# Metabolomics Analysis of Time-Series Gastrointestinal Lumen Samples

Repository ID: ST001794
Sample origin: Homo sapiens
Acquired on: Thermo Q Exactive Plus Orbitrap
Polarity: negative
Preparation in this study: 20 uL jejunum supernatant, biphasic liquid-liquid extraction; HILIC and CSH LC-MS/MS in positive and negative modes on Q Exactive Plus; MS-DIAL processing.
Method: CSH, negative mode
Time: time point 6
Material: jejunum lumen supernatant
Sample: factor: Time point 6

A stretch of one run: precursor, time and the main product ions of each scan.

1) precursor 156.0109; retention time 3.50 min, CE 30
78.971 ... 1 / 79.979 ... 4 / 92.049 ... 45 / 156.011 ... 100

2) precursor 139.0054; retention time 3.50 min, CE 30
80.205 ... 6 / 94.666 ... 6 / 94.914 ... 5 / 96.958 ... 100 / 139.006 ... 31

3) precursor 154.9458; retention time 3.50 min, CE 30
72.991 ... 3 / 154.946 ... 100

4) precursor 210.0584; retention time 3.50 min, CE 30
141.000 ... 40 / 156.011 ... 12 / 164.117 ... 6 / 169.072 ... 6 / 197.193 ... 10 / 197.215 ... 32 / 210.058 ... 100

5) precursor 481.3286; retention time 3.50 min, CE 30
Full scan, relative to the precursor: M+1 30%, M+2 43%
98.034 ... 23 / 102.054 ... 20 / 134.094 ... 28 / 169.998 ... 23 / 198.960 ... 100 / 391.233 ... 56 / 445.881 ... 26

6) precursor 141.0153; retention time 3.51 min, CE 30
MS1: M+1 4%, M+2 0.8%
71.863 ... 99 / 72.909 ... 77 / 72.948 ... 87 / 76.312 ... 100

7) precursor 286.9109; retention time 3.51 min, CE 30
214.912 ... 5 / 232.924 ... 100

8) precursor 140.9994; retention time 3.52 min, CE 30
70.071 ... 63 / 70.889 ... 89 / 70.979 ... 94 / 72.090 ... 79 / 73.899 ... 81 / 75.936 ... 79 / 82.049 ... 82 / 86.887 ... 79 / 87.873 ... 77 / 92.955 ... 80 / 93.016 ... 78 / 96.958 ... 79 / 103.955 ... 78 / 112.016 ... 98 / 113.889 ... 99 / 115.863 ... 78 / 117.150 ... 76 / 120.049 ... 73 / 128.026 ... 100 / 135.991 ... 76

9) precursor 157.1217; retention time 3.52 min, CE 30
75.007 ... 5 / 93.052 ... 12 / 96.976 ... 4 / 98.938 ... 14 / 113.095 ... 4 / 113.925 ... 68 / 150.954 ... 3 / 157.122 ... 100

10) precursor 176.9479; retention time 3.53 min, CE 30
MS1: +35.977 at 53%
94.979 ... 9 / 156.941 ... 100 / 158.937 ... 12 / 176.948 ... 17

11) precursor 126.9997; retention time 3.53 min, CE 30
126.903 ... 100

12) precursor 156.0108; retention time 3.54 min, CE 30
78.972 ... 2 / 79.979 ... 2 / 92.049 ... 48 / 156.011 ... 100

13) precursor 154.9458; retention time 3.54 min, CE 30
72.991 ... 3 / 111.056 ... 1 / 112.870 ... 1 / 154.946 ... 100

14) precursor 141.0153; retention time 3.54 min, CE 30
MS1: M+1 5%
95.075 ... 100 / 97.252 ... 85

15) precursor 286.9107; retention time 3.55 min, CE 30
214.913 ... 5 / 232.924 ... 100

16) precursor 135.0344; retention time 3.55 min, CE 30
100.729 ... 100

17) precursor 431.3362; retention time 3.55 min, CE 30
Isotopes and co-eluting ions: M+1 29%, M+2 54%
81.975 ... 45 / 151.810 ... 42 / 223.788 ... 47 / 260.746 ... 45 / 304.204 ... 49 / 385.337 ... 47 / 412.823 ... 100

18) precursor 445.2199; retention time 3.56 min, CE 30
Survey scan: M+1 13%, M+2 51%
203.165 ... 39 / 283.089 ... 24 / 313.255 ... 32 / 331.265 ... 100 / 381.806 ... 24

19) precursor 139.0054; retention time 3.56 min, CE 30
96.959 ... 100 / 101.059 ... 5 / 134.676 ... 5 / 139.006 ... 27

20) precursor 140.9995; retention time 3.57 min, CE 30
84.175 ... 94 / 92.442 ... 100

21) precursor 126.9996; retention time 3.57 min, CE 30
74.903 ... 97 / 94.832 ... 100

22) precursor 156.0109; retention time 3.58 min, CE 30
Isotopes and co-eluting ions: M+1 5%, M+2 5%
78.972 ... 3 / 79.980 ... 4 / 92.049 ... 48 / 156.011 ... 100

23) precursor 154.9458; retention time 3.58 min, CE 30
72.991 ... 3 / 154.946 ... 100

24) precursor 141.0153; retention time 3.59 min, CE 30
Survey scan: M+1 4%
77.249 ... 91 / 83.685 ... 80 / 118.214 ... 100 / 120.593 ... 85 / 139.488 ... 88

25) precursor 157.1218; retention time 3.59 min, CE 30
75.007 ... 7 / 93.052 ... 4 / 96.975 ... 3 / 98.938 ... 14 / 113.097 ... 4 / 113.925 ... 54 / 141.010 ... 3 / 157.122 ... 100

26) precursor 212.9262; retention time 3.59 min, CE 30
92.049 ... 13 / 93.052 ... 20 / 136.042 ... 13 / 137.046 ... 10 / 141.000 ... 15 / 142.003 ... 20 / 147.099 ... 44 / 148.112 ... 7 / 149.115 ... 100 / 156.011 ... 7 / 157.014 ... 14

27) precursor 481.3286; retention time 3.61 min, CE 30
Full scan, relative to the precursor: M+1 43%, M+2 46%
209.908 ... 57 / 390.189 ... 61 / 391.234 ... 100 / 457.391 ... 56

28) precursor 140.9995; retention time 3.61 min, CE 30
72.555 ... 95 / 89.134 ... 100

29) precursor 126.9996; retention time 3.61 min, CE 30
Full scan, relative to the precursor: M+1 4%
112.936 ... 99 / 115.205 ... 100

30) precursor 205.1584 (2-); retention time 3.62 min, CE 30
73.964 ... 2 / 83.068 ... 1 / 135.284 ... 2 / 146.884 ... 2 / 197.466 ... 8 / 205.158 ... 100 / 270.484 ... 2 / 285.295 ... 2

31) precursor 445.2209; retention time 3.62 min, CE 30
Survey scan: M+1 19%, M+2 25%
96.078 ... 39 / 102.086 ... 40 / 203.170 ... 52 / 279.899 ... 49 / 313.256 ... 62 / 331.266 ... 100 / 360.107 ... 51

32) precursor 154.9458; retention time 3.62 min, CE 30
72.991 ... 3 / 153.029 ... 1 / 154.946 ... 100

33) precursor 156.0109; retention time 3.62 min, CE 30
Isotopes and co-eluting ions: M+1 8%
78.972 ... 3 / 79.979 ... 3 / 92.049 ... 47 / 156.011 ... 100

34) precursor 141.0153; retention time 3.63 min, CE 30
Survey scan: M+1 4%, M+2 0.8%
79.969 ... 99 / 80.780 ... 95 / 84.741 ... 100

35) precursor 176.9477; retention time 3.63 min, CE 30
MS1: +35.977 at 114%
94.979 ... 10 / 156.941 ... 100 / 158.939 ... 7 / 176.947 ... 17

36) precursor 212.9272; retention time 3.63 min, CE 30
92.049 ... 13 / 93.052 ... 19 / 136.042 ... 14 / 137.046 ... 9 / 141.000 ... 12 / 142.003 ... 18 / 147.099 ... 46 / 148.111 ... 9 / 149.115 ... 100 / 156.011 ... 9 / 157.015 ... 13

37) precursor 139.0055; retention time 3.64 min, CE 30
96.533 ... 5 / 96.958 ... 100 / 130.482 ... 5 / 136.736 ... 5 / 137.043 ... 6 / 139.006 ... 11

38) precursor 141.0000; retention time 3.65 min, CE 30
70.407 ... 94 / 78.384 ... 96 / 93.554 ... 99 / 107.598 ... 100 / 119.971 ... 89

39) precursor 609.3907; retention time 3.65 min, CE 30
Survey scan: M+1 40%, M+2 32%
74.934 ... 76 / 136.923 ... 88 / 141.017 ... 84 / 477.845 ... 100

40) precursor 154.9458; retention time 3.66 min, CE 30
72.992 ... 1 / 154.946 ... 100
